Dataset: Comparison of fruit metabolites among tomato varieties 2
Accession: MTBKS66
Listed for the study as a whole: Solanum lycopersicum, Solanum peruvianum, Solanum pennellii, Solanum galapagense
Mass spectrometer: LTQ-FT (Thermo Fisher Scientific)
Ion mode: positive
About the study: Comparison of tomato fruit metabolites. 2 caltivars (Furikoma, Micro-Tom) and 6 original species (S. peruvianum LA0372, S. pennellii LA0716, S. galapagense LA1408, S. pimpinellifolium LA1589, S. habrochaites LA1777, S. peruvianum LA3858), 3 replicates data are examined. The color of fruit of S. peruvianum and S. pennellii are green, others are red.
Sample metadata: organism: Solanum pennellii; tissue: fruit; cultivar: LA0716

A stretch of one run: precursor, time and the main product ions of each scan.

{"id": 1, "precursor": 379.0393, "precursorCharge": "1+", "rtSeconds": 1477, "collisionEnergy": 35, "peak_mz": [309.969, 310.959], "abundance": [30, 100]}

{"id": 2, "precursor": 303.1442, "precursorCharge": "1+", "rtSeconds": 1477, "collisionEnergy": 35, "peak_mz": [109.068, 127.153, 154.969, 197.043, 215.194, 285.113], "abundance": [28, 24, 37, 24, 100, 87]}

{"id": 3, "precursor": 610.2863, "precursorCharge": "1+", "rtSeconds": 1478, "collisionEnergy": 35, "peak_mz": [195.127, 196.215, 236.259, 365.174, 366.335, 368.302, 369.282, 397.257, 398.262, 436.177, 437.151, 448.271, 449.239, 578.185, 593.361], "abundance": [11, 4, 6, 6, 11, 7, 9, 44, 100, 8, 12, 42, 91, 33, 4]}

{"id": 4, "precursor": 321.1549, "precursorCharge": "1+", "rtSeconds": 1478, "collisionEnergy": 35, "peak_mz": [105.055, 149.177, 156.158, 175.060, 184.234, 190.892, 192.164, 205.090, 209.136, 227.107, 233.167, 235.054, 250.227, 261.259, 263.028, 264.052, 265.237, 275.295, 277.149, 279.241, 279.992, 281.180, 283.287, 284.959, 286.064, 291.115, 292.998, 303.194], "abundance": [10, 13, 38, 5, 8, 9, 8, 10, 15, 17, 18, 5, 15, 20, 12, 4, 31, 32, 23, 19, 9, 15, 15, 19, 8, 5, 11, 100]}

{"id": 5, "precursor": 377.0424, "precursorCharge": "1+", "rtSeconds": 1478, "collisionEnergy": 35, "peak_mz": [308.060, 308.973], "abundance": [39, 100]}

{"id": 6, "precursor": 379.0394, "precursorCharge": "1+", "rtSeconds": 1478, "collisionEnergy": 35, "peak_mz": [309.973, 310.986], "abundance": [30, 100]}

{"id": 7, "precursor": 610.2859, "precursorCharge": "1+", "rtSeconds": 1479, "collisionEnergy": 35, "peak_mz": [195.010, 196.147, 236.231, 365.282, 366.340, 368.182, 369.214, 397.198, 398.223, 436.233, 437.201, 448.188, 449.255, 578.274, 592.340], "abundance": [14, 6, 5, 6, 13, 4, 9, 42, 100, 6, 11, 41, 87, 39, 4]}

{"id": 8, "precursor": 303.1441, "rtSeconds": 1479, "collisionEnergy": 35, "peak_mz": [97.067, 108.994, 155.014, 197.011, 215.142, 285.086], "abundance": [4, 27, 38, 26, 100, 97]}

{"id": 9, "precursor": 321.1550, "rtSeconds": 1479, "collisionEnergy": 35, "peak_mz": [187.160, 193.159, 207.142, 214.993, 230.129, 230.937, 232.175, 237.260, 238.886, 249.065, 250.196, 257.809, 261.264, 263.255, 265.315, 268.865, 275.333, 276.173, 285.839, 290.873, 293.007, 303.044, 303.936, 306.197, 312.804], "abundance": [12, 16, 9, 13, 8, 14, 4, 11, 13, 12, 17, 4, 14, 4, 10, 8, 5, 5, 6, 7, 8, 100, 29, 8, 6]}

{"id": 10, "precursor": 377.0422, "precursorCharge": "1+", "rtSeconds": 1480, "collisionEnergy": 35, "peak_mz": [307.997, 309.006], "abundance": [30, 100]}

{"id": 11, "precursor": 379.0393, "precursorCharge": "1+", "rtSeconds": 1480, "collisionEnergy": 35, "peak_mz": [309.959, 310.967], "abundance": [30, 100]}

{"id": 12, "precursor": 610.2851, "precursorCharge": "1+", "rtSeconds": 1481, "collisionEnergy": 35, "peak_mz": [195.064, 196.158, 236.200, 365.192, 366.219, 368.258, 369.267, 397.215, 398.229, 436.164, 437.245, 448.197, 449.316, 578.267, 592.262, 593.352], "abundance": [17, 5, 7, 9, 13, 7, 9, 46, 100, 5, 14, 50, 98, 30, 4, 5]}

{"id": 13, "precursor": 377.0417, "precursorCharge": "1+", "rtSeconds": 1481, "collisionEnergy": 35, "peak_mz": [308.001, 308.968], "abundance": [31, 100]}

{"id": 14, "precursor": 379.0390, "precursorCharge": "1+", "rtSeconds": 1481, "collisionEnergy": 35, "peak_mz": [310.007, 310.999], "abundance": [36, 100]}

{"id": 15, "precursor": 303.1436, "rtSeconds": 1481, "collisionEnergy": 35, "peak_mz": [109.141, 127.027, 155.053, 165.214, 196.962, 215.105, 285.185], "abundance": [31, 24, 28, 10, 29, 100, 86]}

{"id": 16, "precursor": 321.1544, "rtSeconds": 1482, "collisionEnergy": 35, "peak_mz": [126.848, 155.987, 164.080, 190.917, 193.245, 222.091, 229.127, 244.807, 246.093, 249.300, 251.012, 252.127, 261.880, 265.290, 270.973, 275.194, 276.345, 276.947, 280.232, 285.177, 287.991, 289.131, 291.105, 293.045, 303.029, 304.144, 312.244], "abundance": [5, 35, 9, 11, 16, 4, 5, 6, 7, 9, 4, 4, 14, 11, 5, 28, 17, 11, 9, 9, 5, 9, 9, 9, 100, 10, 18]}

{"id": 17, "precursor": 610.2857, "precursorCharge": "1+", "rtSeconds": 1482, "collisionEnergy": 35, "peak_mz": [195.084, 196.103, 236.230, 365.202, 366.294, 368.351, 369.330, 397.207, 398.267, 435.659, 436.372, 437.274, 448.228, 449.201, 578.198, 593.296], "abundance": [11, 6, 8, 6, 13, 7, 7, 39, 88, 4, 6, 10, 45, 100, 31, 4]}

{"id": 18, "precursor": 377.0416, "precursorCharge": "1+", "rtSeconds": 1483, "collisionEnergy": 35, "peak_mz": [307.990, 308.972], "abundance": [27, 100]}

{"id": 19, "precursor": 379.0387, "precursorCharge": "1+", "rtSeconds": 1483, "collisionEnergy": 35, "peak_mz": [310.003, 311.004], "abundance": [30, 100]}

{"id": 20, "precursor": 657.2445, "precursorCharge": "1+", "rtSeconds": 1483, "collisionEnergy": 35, "peak_mz": [466.089, 476.696, 482.299, 495.126, 621.139, 638.922], "abundance": [6, 4, 5, 6, 19, 100]}

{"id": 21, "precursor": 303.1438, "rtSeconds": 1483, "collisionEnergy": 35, "peak_mz": [109.133, 127.146, 155.071, 165.171, 197.022, 215.180, 257.045, 285.098], "abundance": [16, 24, 32, 19, 19, 89, 7, 100]}

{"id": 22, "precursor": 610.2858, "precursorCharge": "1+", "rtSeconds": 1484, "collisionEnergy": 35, "peak_mz": [195.112, 196.150, 236.131, 365.181, 366.301, 368.144, 369.276, 397.184, 398.224, 436.186, 437.218, 448.241, 449.198, 578.215, 592.267], "abundance": [16, 8, 6, 8, 12, 7, 11, 49, 100, 8, 11, 58, 100, 40, 4]}

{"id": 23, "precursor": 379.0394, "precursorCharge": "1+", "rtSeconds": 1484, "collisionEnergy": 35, "peak_mz": [309.977, 310.929], "abundance": [29, 100]}

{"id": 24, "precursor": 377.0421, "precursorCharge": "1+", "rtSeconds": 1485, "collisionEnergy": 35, "peak_mz": [307.974, 308.959], "abundance": [32, 100]}

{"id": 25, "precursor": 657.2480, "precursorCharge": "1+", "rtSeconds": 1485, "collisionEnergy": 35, "peak_mz": [466.287, 482.113, 621.111, 638.327, 638.980], "abundance": [6, 4, 18, 6, 100]}

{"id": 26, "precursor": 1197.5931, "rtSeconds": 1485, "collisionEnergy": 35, "peak_mz": [472.959, 579.303, 640.480, 988.807, 1005.178, 1016.734, 1083.953, 1106.013, 1137.521, 1143.426, 1148.171, 1154.396, 1161.389, 1179.151], "abundance": [12, 13, 50, 10, 18, 17, 7, 33, 20, 23, 100, 6, 47, 65]}

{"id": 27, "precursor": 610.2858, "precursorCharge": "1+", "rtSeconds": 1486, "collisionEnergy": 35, "peak_mz": [195.066, 196.136, 236.114, 237.209, 365.216, 366.203, 368.263, 369.305, 397.225, 398.252, 435.200, 436.272, 437.208, 448.185, 449.214, 577.792, 578.460, 592.306, 593.305], "abundance": [15, 5, 6, 5, 5, 12, 6, 9, 48, 98, 4, 10, 12, 49, 100, 9, 28, 5, 5]}

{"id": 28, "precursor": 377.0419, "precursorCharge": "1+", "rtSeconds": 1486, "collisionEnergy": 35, "peak_mz": [308.019, 308.984], "abundance": [26, 100]}

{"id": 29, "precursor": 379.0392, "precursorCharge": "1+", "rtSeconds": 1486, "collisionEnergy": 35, "peak_mz": [309.963, 310.967], "abundance": [32, 100]}

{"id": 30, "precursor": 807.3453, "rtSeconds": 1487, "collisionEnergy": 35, "peak_mz": [613.242, 645.196, 652.178, 684.121, 757.112, 775.205, 789.121], "abundance": [30, 23, 6, 10, 19, 100, 14]}

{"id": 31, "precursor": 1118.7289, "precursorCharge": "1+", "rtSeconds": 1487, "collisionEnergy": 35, "peak_mz": [717.793, 772.590, 894.220, 931.187, 955.304, 956.127, 956.842, 988.788, 1052.715, 1068.703, 1083.765, 1086.598, 1099.749], "abundance": [40, 90, 58, 89, 16, 20, 15, 21, 82, 40, 74, 100, 24]}

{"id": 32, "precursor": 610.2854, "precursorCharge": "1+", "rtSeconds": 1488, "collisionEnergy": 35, "peak_mz": [195.054, 196.064, 236.208, 365.281, 366.230, 369.170, 397.211, 398.226, 436.091, 437.158, 448.195, 449.226, 578.265, 592.248], "abundance": [16, 6, 8, 7, 17, 10, 50, 100, 7, 16, 50, 100, 37, 5]}

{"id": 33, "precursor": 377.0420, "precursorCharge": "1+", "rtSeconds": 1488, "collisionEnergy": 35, "peak_mz": [308.014, 308.993], "abundance": [33, 100]}

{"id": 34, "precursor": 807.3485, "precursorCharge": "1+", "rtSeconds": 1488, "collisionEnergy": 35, "peak_mz": [613.197, 645.265, 652.237, 684.190, 757.223, 775.153, 789.154], "abundance": [34, 20, 5, 7, 7, 100, 4]}

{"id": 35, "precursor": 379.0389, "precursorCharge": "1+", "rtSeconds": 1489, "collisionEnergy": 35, "peak_mz": [310.048, 311.029], "abundance": [32, 100]}

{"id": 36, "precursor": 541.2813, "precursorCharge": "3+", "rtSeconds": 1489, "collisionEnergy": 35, "peak_mz": [491.509, 509.721, 525.717, 680.025, 736.560], "abundance": [15, 10, 7, 5, 100]}

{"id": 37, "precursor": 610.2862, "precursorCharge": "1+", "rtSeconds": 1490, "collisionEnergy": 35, "peak_mz": [195.068, 196.109, 236.208, 365.168, 366.222, 368.236, 369.269, 397.195, 398.259, 436.202, 437.141, 448.195, 449.283, 577.775, 578.418, 592.351], "abundance": [12, 6, 5, 6, 14, 6, 10, 46, 100, 7, 10, 51, 100, 8, 30, 6]}

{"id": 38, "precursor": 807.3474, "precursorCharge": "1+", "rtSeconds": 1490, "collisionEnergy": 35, "peak_mz": [613.212, 645.183, 652.170, 684.253, 775.182], "abundance": [32, 17, 6, 7, 100]}

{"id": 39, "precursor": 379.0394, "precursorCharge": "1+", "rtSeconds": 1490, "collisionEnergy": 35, "peak_mz": [310.143, 311.012], "abundance": [39, 100]}

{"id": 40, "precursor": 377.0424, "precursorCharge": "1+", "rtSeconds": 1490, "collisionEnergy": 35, "peak_mz": [307.967, 308.975], "abundance": [34, 100]}
